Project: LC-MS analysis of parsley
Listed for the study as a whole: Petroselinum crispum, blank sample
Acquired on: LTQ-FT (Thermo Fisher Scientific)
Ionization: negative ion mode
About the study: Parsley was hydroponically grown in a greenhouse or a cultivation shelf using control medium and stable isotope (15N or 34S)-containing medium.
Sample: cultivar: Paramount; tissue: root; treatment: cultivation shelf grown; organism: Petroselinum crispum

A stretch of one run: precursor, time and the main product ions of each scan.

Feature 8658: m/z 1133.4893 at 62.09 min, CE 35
1111.4138 999
703.5513 568
727.3408 466
1115.4946 355
564.5337 296
1004.6121 286
1101.6729 201
1071.2560 89

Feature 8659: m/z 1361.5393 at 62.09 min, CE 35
1165.8177 999

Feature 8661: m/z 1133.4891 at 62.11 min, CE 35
1089.5616 999
423.4178 271
1085.6653 253
1097.7245 244
830.5839 196

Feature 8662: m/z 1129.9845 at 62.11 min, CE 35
742.6706 999

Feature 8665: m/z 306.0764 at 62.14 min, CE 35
272.1436 999
273.1140 910
254.1130 871
255.1092 803
288.0580 662
289.1564 516
177.0026 153
160.0581 136
128.0624 113
143.0870 111
179.0795 64
210.1660 49
180.0970 45
211.1563 44
144.0554 44

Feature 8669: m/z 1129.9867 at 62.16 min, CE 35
1085.2341 999
827.2101 414
721.5001 362
1049.7028 332
871.3672 155

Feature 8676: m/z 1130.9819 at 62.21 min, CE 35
1112.1533 999
707.6210 538
871.9872 457
1086.4928 309
822.9211 248
564.3630 226
743.5517 201
1016.4896 129
565.5239 127
664.3516 122
871.2682 120
691.5249 119
810.2548 98
854.5515 97
872.8004 92
1113.5330 56
521.7435 47

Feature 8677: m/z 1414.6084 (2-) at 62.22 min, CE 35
820.4828 999
501.4377 395

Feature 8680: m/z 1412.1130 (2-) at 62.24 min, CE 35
476.0714 999

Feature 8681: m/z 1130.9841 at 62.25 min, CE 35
1112.1594 999
415.2305 352
554.9988 325
827.5719 280
716.8290 238
934.2994 197
872.5170 147
1001.4464 141
513.5137 130
1086.8608 80
693.5933 69
854.6464 68
822.1449 58

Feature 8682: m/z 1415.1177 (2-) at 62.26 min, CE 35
1396.4287 999

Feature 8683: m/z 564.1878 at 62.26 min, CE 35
306.1472 999
254.0979 116
272.1882 105
288.1748 52
546.3138 44
